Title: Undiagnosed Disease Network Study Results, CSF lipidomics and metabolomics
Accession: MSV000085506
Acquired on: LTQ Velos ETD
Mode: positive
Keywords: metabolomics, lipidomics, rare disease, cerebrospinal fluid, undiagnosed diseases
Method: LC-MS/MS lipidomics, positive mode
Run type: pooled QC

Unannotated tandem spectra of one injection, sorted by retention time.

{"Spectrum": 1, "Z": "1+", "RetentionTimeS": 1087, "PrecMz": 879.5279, "x": [579.336, 580.023, 613.192, 669.287, 823.397], "abundance": [100, 2, 9, 26, 26]}

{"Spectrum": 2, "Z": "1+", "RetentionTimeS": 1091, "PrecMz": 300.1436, "x": [106.027, 138.852, 155.023, 181.890, 186.200, 189.191, 198.056, 223.081, 225.265, 226.211, 232.197, 240.142, 257.323, 258.288, 258.964, 264.315, 270.703, 283.185, 283.945], "abundance": [16, 13, 7, 10, 11, 10, 3, 7, 9, 17, 10, 32, 7, 18, 9, 10, 34, 100, 13]}

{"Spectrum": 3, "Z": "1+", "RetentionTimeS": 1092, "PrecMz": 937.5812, "x": [550.252, 623.929, 682.173, 725.576, 735.612, 741.270, 795.149, 806.614, 819.611, 821.577, 823.376, 836.455, 877.465, 879.433, 880.494, 888.437, 895.415, 901.432, 902.533, 905.675, 918.855, 919.662], "abundance": [7, 8, 12, 42, 7, 7, 9, 11, 11, 14, 8, 9, 41, 100, 41, 48, 13, 41, 14, 7, 22, 24]}

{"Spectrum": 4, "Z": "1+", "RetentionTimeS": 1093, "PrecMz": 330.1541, "x": [145.104, 186.058, 258.098, 330.155], "abundance": [13, 22, 2, 100]}

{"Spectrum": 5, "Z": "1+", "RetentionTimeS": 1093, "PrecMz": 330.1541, "x": [145.127, 178.135, 186.118, 187.086, 198.175, 207.144, 219.142, 237.284, 255.270, 256.102, 258.139, 261.958, 268.301, 270.232, 271.252, 272.265, 273.204, 274.166, 284.169, 311.290, 312.263, 313.275], "abundance": [18, 3, 100, 5, 3, 23, 4, 8, 9, 7, 21, 4, 41, 31, 3, 5, 6, 6, 4, 26, 33, 12]}

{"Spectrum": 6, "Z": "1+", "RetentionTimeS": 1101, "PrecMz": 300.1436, "x": [114.091, 128.136, 168.190, 170.178, 177.195, 218.279, 225.042, 228.207, 238.953, 240.073, 242.222, 245.083, 247.202, 254.318, 255.194, 282.203, 283.193], "abundance": [40, 30, 19, 5, 13, 28, 16, 4, 14, 4, 38, 8, 11, 30, 13, 100, 97]}

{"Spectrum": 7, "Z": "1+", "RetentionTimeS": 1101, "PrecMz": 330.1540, "x": [73.098, 145.087, 185.009, 186.009, 187.099, 201.069, 207.080, 215.044, 219.184, 220.266, 237.271, 238.217, 255.190, 258.162, 268.241, 269.241, 270.238, 272.309, 288.118, 311.318, 312.268, 313.207], "abundance": [4, 32, 4, 100, 6, 5, 21, 4, 7, 6, 7, 9, 4, 24, 12, 5, 44, 13, 6, 37, 13, 19]}

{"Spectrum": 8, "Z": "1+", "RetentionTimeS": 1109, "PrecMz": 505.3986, "x": [223.018, 333.090, 356.237, 375.446, 385.164, 387.271, 416.336, 429.314, 431.314, 438.279, 441.511, 445.228, 446.402, 447.007, 467.895, 469.220, 470.104, 487.297, 488.325, 489.395, 493.735, 497.108], "abundance": [11, 13, 11, 17, 18, 18, 14, 12, 10, 11, 12, 27, 19, 17, 13, 32, 18, 83, 46, 17, 21, 100]}

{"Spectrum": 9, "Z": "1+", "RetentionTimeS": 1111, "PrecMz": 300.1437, "x": [90.098, 159.131, 169.113, 186.188, 187.184, 197.124, 201.016, 225.212, 228.173, 232.106, 240.160, 254.212, 255.150, 282.178, 283.235], "abundance": [27, 8, 7, 20, 11, 5, 12, 24, 6, 15, 32, 13, 12, 59, 100]}

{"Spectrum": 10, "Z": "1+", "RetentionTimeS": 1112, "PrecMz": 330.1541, "x": [109.150, 145.135, 167.108, 186.048, 186.958, 207.101, 227.139, 229.170, 237.167, 238.278, 255.262, 256.256, 258.059, 258.753, 268.309, 269.323, 270.194, 272.238, 293.825, 311.218, 312.240, 313.270], "abundance": [3, 23, 4, 100, 4, 17, 3, 3, 6, 8, 4, 5, 6, 4, 27, 4, 26, 6, 3, 11, 20, 10]}

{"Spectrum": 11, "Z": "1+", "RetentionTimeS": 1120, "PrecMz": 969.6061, "x": [189.031, 245.093, 281.247, 311.258, 401.208, 611.406, 612.411, 701.355], "abundance": [2, 11, 4, 19, 22, 100, 21, 2]}

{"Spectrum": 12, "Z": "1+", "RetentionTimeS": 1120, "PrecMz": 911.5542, "x": [189.031, 241.062, 245.094, 281.247, 301.156, 311.258, 401.208, 611.406], "abundance": [10, 4, 31, 10, 4, 37, 44, 100]}

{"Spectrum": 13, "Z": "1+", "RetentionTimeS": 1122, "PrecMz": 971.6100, "x": [189.031, 241.062, 245.093, 246.097, 281.247, 282.249, 302.156, 311.258, 312.261, 313.267, 401.208, 402.212, 403.216, 611.405, 612.410, 613.413], "abundance": [6, 3, 16, 8, 6, 4, 3, 24, 19, 3, 20, 20, 7, 39, 100, 80]}

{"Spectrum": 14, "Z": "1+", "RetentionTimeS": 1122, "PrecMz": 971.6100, "x": [611.442, 612.419, 613.399, 911.731, 912.609, 913.549], "abundance": [26, 56, 18, 16, 100, 46]}

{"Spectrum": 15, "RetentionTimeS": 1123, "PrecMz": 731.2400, "x": [163.061, 184.073, 185.077, 237.079, 238.080, 311.098, 312.098], "abundance": [3, 100, 15, 78, 34, 4, 3]}

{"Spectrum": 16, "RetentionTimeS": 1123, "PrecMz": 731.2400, "x": [184.072, 185.062, 237.035, 238.059, 682.079, 712.587], "abundance": [22, 3, 9, 5, 100, 3]}

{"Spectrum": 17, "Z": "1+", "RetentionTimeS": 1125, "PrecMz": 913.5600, "x": [189.031, 190.034, 241.062, 242.066, 245.094, 246.097, 247.098, 281.247, 282.251, 283.254, 301.156, 302.160, 311.258, 312.261, 313.264, 401.209, 402.212, 403.215, 611.406, 612.410, 613.413], "abundance": [18, 6, 7, 3, 47, 23, 6, 10, 9, 3, 5, 3, 33, 35, 13, 37, 42, 19, 25, 80, 100]}

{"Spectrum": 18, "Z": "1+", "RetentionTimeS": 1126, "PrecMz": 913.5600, "x": [611.458, 612.438, 613.331, 895.498], "abundance": [31, 89, 100, 2]}

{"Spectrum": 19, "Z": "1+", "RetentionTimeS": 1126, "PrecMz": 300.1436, "x": [92.990, 168.152, 201.191, 238.011, 240.101, 240.935, 242.167, 243.203, 244.251, 254.199, 255.192, 257.200, 258.266, 264.201, 265.201, 268.766, 282.236, 283.197], "abundance": [17, 12, 15, 6, 22, 10, 10, 9, 16, 13, 25, 10, 34, 8, 14, 17, 61, 100]}

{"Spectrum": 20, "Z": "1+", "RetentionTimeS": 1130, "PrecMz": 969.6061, "x": [189.031, 245.093, 281.247, 301.157, 311.258, 401.208, 611.406, 612.414], "abundance": [2, 9, 4, 2, 18, 19, 100, 4]}

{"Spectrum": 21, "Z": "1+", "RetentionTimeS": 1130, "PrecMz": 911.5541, "x": [189.031, 241.062, 245.094, 281.247, 301.156, 311.258, 401.208, 611.406], "abundance": [9, 4, 31, 9, 4, 36, 43, 100]}

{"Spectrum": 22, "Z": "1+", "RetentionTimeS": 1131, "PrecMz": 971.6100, "x": [146.981, 189.030, 245.093, 246.097, 281.246, 282.252, 311.258, 312.260, 313.263, 401.208, 402.211, 403.212, 598.482, 611.406, 612.410, 613.414], "abundance": [2, 3, 12, 7, 5, 3, 19, 14, 5, 15, 18, 6, 2, 40, 100, 69]}

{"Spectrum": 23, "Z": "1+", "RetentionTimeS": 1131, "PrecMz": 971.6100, "x": [611.414, 612.400, 613.388, 912.487, 913.524], "abundance": [23, 49, 18, 100, 58]}

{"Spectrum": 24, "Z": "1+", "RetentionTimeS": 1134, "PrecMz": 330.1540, "x": [73.084, 123.133, 130.101, 145.088, 177.006, 185.991, 186.875, 198.997, 207.171, 241.153, 252.255, 255.292, 256.215, 258.130, 268.314, 269.326, 270.278, 272.210, 294.153, 300.109, 312.331, 313.290], "abundance": [6, 4, 4, 20, 3, 100, 6, 5, 20, 3, 4, 6, 6, 13, 30, 8, 30, 8, 5, 4, 22, 22]}

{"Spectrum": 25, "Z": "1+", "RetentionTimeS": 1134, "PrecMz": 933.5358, "x": [245.094, 311.258, 323.138, 603.378, 611.407, 633.388, 812.638, 933.536], "abundance": [1, 1, 28, 6, 4, 45, 2, 100]}

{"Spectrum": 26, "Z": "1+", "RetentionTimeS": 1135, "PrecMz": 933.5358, "x": [323.116, 603.408, 611.418, 633.414, 634.396], "abundance": [24, 11, 3, 100, 11]}

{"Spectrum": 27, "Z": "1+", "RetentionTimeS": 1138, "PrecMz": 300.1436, "x": [168.090, 182.217, 209.954, 226.234, 229.171, 240.246, 241.046, 243.200, 244.062, 265.169, 270.053, 272.120, 281.340, 282.291, 283.324, 300.140], "abundance": [4, 2, 1, 4, 2, 3, 4, 1, 3, 1, 4, 1, 2, 11, 28, 100]}

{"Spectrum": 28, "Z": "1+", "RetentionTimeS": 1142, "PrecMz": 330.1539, "x": [101.040, 145.131, 168.025, 186.128, 187.105, 207.144, 229.069, 237.255, 254.152, 255.285, 256.226, 258.150, 259.242, 262.101, 271.216, 272.317, 274.003, 287.313, 294.289, 295.257, 312.292, 313.192], "abundance": [5, 43, 4, 100, 5, 51, 7, 6, 6, 7, 17, 28, 5, 14, 5, 8, 6, 6, 4, 4, 35, 20]}

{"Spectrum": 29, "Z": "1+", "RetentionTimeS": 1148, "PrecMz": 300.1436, "x": [107.036, 167.126, 185.177, 212.776, 242.059, 265.200, 268.284, 271.191, 272.313, 282.240, 283.317, 291.182], "abundance": [5, 6, 6, 4, 19, 22, 13, 11, 5, 48, 100, 25]}

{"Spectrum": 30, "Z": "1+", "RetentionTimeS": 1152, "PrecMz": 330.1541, "x": [81.100, 130.061, 175.211, 186.067, 207.233, 219.184, 230.257, 256.290, 258.200, 262.177, 265.027, 269.243, 270.338, 274.110, 285.354, 288.276, 301.366, 302.286, 311.288, 312.282, 313.122], "abundance": [3, 4, 2, 100, 23, 2, 3, 15, 27, 9, 3, 3, 27, 3, 6, 2, 3, 9, 22, 37, 7]}

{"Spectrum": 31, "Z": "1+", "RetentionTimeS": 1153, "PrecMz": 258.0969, "x": [109.143, 146.989, 154.032, 156.102, 157.955, 186.069, 190.889, 192.183, 197.950, 200.030, 201.021, 202.014, 209.927, 212.172, 216.185, 220.223, 223.011, 224.932, 228.029, 239.001, 240.170, 241.113], "abundance": [11, 16, 18, 27, 7, 74, 8, 11, 88, 67, 55, 18, 10, 9, 14, 16, 9, 49, 19, 17, 100, 34]}

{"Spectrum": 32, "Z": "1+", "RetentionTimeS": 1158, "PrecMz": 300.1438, "x": [94.021, 95.104, 123.151, 187.112, 194.167, 226.209, 240.170, 244.980, 254.155, 255.301, 263.935, 272.086, 282.272, 283.260], "abundance": [11, 23, 19, 13, 18, 19, 30, 49, 35, 51, 48, 24, 100, 73]}

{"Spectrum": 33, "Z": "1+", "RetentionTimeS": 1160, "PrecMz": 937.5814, "x": [313.120, 369.182, 391.224, 557.206, 579.380, 580.384, 613.268, 614.272, 669.331, 670.336, 823.466, 879.531, 880.532], "abundance": [4, 10, 6, 10, 100, 25, 45, 10, 41, 11, 5, 9, 4]}

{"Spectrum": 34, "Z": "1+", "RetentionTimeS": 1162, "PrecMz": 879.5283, "x": [147.117, 181.027, 245.094, 283.110, 313.121, 314.124, 369.183, 370.187, 391.225, 392.229, 523.320, 557.208, 558.211, 579.382, 580.386, 581.389, 613.270, 614.274, 615.278, 669.333, 670.338, 671.342], "abundance": [3, 17, 3, 5, 27, 5, 40, 9, 29, 7, 4, 32, 11, 100, 44, 7, 57, 23, 4, 27, 12, 2]}

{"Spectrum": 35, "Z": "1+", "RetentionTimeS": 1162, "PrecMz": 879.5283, "x": [524.249, 579.270, 579.974, 613.284, 614.225, 669.361, 670.178, 823.506, 824.352], "abundance": [2, 67, 100, 30, 6, 64, 15, 59, 12]}

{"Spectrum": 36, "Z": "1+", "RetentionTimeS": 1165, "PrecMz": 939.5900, "x": [175.182, 300.342, 369.183, 370.184, 391.227, 507.389, 558.208, 579.381, 580.383, 581.388, 613.265, 614.270, 615.276, 669.328, 670.334, 671.338, 825.470, 834.135, 867.134, 880.531, 881.531], "abundance": [3, 3, 10, 6, 5, 3, 8, 47, 100, 61, 15, 42, 24, 16, 42, 36, 5, 4, 3, 8, 10]}

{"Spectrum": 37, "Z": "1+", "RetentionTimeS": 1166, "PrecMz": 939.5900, "x": [879.721, 880.557, 881.516], "abundance": [16, 100, 58]}

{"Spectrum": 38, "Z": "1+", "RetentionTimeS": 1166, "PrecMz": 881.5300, "x": [181.026, 313.120, 314.123, 315.125, 369.182, 370.186, 371.188, 391.224, 392.228, 393.230, 557.207, 558.210, 559.212, 579.381, 580.384, 581.387, 613.268, 614.272, 615.275, 669.330, 670.335, 671.338], "abundance": [12, 14, 12, 5, 19, 22, 9, 12, 15, 6, 10, 24, 16, 33, 87, 100, 17, 49, 47, 7, 24, 32]}

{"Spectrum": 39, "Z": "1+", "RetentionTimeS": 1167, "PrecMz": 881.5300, "x": [579.462, 580.427, 581.367, 613.334, 614.294, 615.313, 669.410, 670.404, 671.370, 823.642, 824.519, 825.482], "abundance": [39, 100, 72, 4, 9, 6, 8, 22, 19, 3, 20, 30]}

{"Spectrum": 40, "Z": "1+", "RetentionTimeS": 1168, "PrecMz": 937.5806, "x": [111.876, 182.059, 313.121, 369.183, 376.885, 391.221, 469.898, 493.006, 523.318, 557.207, 579.381, 580.394, 613.268, 624.494, 639.141, 669.331, 767.938, 823.471, 879.531, 931.554], "abundance": [2, 2, 3, 8, 2, 2, 2, 2, 3, 14, 100, 3, 41, 2, 2, 44, 2, 6, 12, 2]}

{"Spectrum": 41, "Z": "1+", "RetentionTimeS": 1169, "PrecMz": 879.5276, "x": [181.026, 283.109, 313.120, 369.182, 391.224, 523.318, 557.206, 579.381, 613.268, 669.331], "abundance": [7, 3, 14, 23, 16, 3, 23, 100, 52, 31]}

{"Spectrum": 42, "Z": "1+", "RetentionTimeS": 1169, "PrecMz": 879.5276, "x": [579.318, 613.205, 669.286, 823.398], "abundance": [100, 9, 24, 26]}

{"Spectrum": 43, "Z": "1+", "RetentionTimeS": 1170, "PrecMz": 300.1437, "x": [93.083, 168.092, 177.221, 199.116, 209.222, 211.065, 222.073, 223.217, 229.140, 240.076, 242.174, 245.189, 254.277, 257.796, 259.198, 260.007, 263.831, 277.120, 282.312, 283.228, 283.854], "abundance": [8, 11, 56, 11, 10, 11, 35, 8, 6, 19, 41, 18, 6, 15, 37, 9, 6, 44, 99, 100, 56]}

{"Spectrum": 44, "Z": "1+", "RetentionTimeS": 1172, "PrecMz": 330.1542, "x": [171.027, 186.030, 187.224, 207.119, 230.181, 237.282, 238.285, 240.049, 258.105, 268.238, 269.228, 270.296, 271.258, 272.314, 274.034, 288.701, 301.331, 311.254, 312.239, 313.346, 314.091, 330.154], "abundance": [2, 31, 1, 10, 2, 2, 5, 3, 5, 12, 7, 11, 2, 3, 2, 1, 2, 9, 21, 7, 1, 100]}

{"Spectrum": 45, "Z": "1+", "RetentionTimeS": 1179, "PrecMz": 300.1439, "x": [106.101, 159.134, 187.065, 208.761, 211.071, 227.009, 240.077, 241.969, 243.119, 254.012, 258.223, 270.138, 282.176, 283.223], "abundance": [19, 13, 7, 7, 11, 6, 18, 12, 21, 5, 23, 42, 86, 100]}

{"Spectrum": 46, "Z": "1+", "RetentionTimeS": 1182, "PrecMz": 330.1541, "x": [130.133, 145.192, 159.179, 171.026, 186.143, 187.092, 207.162, 237.102, 254.087, 256.182, 258.103, 259.062, 262.079, 268.279, 269.169, 270.280, 270.957, 272.178, 273.248, 295.187, 312.346, 313.276], "abundance": [7, 38, 6, 5, 100, 7, 23, 17, 13, 17, 21, 5, 5, 30, 12, 45, 12, 11, 6, 6, 30, 19]}

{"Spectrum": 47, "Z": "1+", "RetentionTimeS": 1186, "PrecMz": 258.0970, "x": [97.019, 113.092, 118.095, 125.984, 141.100, 155.166, 165.185, 168.100, 181.034, 182.158, 186.171, 198.039, 198.957, 199.792, 201.116, 214.080, 216.013, 219.940, 227.915, 230.194, 239.903, 241.172], "abundance": [10, 16, 7, 11, 9, 11, 7, 33, 17, 10, 27, 33, 36, 11, 24, 13, 13, 11, 14, 54, 66, 100]}

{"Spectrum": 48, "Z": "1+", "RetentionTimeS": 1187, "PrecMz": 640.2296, "x": [206.959, 237.040, 311.036, 355.151, 369.122, 370.989, 384.994, 459.177, 519.010, 533.205, 623.516], "abundance": [3, 100, 17, 4, 3, 14, 8, 5, 3, 3, 4]}

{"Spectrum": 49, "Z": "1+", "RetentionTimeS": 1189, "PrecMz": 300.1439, "x": [164.195, 179.817, 181.883, 212.024, 241.194, 242.213, 243.192, 257.901, 262.057, 263.990, 269.198, 272.197, 282.226, 283.183], "abundance": [4, 11, 8, 16, 20, 10, 4, 3, 5, 15, 7, 15, 92, 100]}

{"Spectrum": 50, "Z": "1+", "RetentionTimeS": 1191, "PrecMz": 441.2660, "x": [111.010, 183.175, 194.836, 255.268, 291.310, 315.242, 321.213, 353.266, 359.156, 360.128, 381.369, 383.250, 385.284, 397.268, 399.435, 400.350, 405.307, 409.423, 423.353, 424.253, 432.237, 433.022], "abundance": [7, 10, 10, 9, 9, 47, 9, 8, 100, 25, 22, 28, 13, 8, 8, 9, 21, 52, 48, 38, 8, 25]}

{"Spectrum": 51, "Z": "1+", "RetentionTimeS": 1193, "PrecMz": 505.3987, "x": [165.041, 168.120, 168.986, 197.157, 253.049, 341.343, 383.392, 384.473, 385.323, 389.144, 417.369, 421.432, 446.385, 447.119, 448.405, 450.931, 459.521, 467.437, 469.526, 487.322, 488.365, 496.979], "abundance": [7, 11, 7, 8, 15, 9, 10, 11, 17, 12, 10, 11, 12, 15, 7, 9, 9, 8, 15, 52, 47, 100]}

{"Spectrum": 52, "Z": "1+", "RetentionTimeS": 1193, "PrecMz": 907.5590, "x": [181.026, 245.094, 283.110, 313.120, 314.124, 369.183, 370.186, 419.256, 420.260, 551.351, 557.207, 558.210, 607.413, 608.417, 613.269, 614.273, 669.332, 670.337], "abundance": [12, 3, 4, 22, 3, 33, 5, 23, 4, 3, 30, 6, 100, 29, 55, 14, 28, 8]}

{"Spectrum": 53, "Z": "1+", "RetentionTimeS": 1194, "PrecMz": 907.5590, "x": [607.392, 608.167, 613.272, 669.269, 851.452], "abundance": [100, 3, 11, 29, 29]}

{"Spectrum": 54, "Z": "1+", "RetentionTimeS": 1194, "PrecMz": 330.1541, "x": [145.104, 186.058, 258.098, 330.155], "abundance": [14, 24, 2, 100]}

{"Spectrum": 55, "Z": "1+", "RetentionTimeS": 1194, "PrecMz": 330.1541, "x": [147.083, 186.037, 207.176, 213.108, 228.185, 238.286, 251.124, 256.191, 258.203, 261.935, 267.167, 268.213, 269.228, 270.152, 271.167, 272.206, 288.246, 294.058, 311.313, 312.217, 313.118, 316.209], "abundance": [5, 100, 11, 8, 6, 11, 5, 9, 29, 8, 6, 34, 13, 60, 7, 9, 6, 8, 26, 69, 22, 9]}

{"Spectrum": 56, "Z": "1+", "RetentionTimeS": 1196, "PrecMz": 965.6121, "x": [665.375, 669.400, 755.590, 764.751, 765.550, 791.778, 830.613, 833.660, 849.669, 850.494, 884.642, 885.737, 905.577, 906.803, 907.636, 908.768, 929.662, 930.694, 936.171, 937.601, 946.992, 948.136], "abundance": [6, 9, 5, 7, 5, 11, 5, 8, 47, 6, 10, 6, 7, 20, 100, 5, 10, 10, 5, 7, 12, 10]}

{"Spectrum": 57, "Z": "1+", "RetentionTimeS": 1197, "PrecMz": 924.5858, "x": [544.417, 555.552, 624.366, 639.567, 642.494, 790.610, 794.652, 795.647, 804.537, 806.441, 808.489, 864.624, 865.567, 866.695, 867.610, 888.360, 889.420, 892.567, 893.646, 905.848, 906.898, 907.613], "abundance": [10, 8, 46, 37, 10, 54, 41, 23, 18, 90, 14, 11, 30, 81, 12, 24, 18, 16, 10, 14, 38, 100]}

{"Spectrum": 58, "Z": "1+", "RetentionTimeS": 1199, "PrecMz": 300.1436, "x": [86.123, 106.140, 127.055, 168.082, 209.168, 210.187, 227.175, 232.168, 240.121, 242.253, 254.107, 258.252, 271.271, 282.295, 283.294], "abundance": [8, 16, 3, 8, 8, 5, 11, 14, 13, 9, 25, 14, 11, 100, 93]}

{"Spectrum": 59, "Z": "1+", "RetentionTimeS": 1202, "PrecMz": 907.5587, "x": [181.026, 245.094, 283.109, 313.120, 369.182, 419.256, 551.350, 557.206, 607.412, 613.268, 669.331], "abundance": [10, 2, 4, 19, 29, 19, 3, 27, 100, 54, 27]}

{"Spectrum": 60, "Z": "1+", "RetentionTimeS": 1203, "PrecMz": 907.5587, "x": [607.362, 608.011, 613.196, 669.278, 851.416], "abundance": [100, 2, 9, 24, 25]}

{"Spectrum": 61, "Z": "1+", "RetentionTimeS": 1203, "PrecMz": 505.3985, "x": [199.026, 253.090, 266.234, 365.910, 376.321, 393.188, 399.395, 404.243, 415.307, 417.039, 428.187, 431.256, 437.413, 445.770, 447.109, 469.669, 471.722, 477.368, 478.298, 487.366, 488.259, 496.977], "abundance": [9, 8, 6, 6, 10, 9, 5, 12, 11, 8, 6, 10, 5, 7, 15, 14, 8, 6, 8, 68, 49, 100]}

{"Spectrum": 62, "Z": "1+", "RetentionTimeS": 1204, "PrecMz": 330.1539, "x": [73.081, 117.044, 145.191, 186.018, 186.933, 193.167, 197.214, 206.996, 255.224, 256.167, 258.140, 259.268, 260.283, 266.064, 268.287, 269.078, 270.195, 272.029, 294.282, 311.189, 312.316, 313.270], "abundance": [4, 4, 34, 100, 5, 5, 3, 19, 8, 9, 19, 4, 3, 3, 25, 8, 35, 11, 3, 13, 27, 19]}

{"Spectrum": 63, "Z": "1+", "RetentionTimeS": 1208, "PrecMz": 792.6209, "x": [104.107, 146.982, 184.073, 252.268, 264.268, 282.279, 478.329, 612.606, 614.621, 630.618], "abundance": [5, 2, 29, 11, 100, 10, 20, 4, 4, 3]}
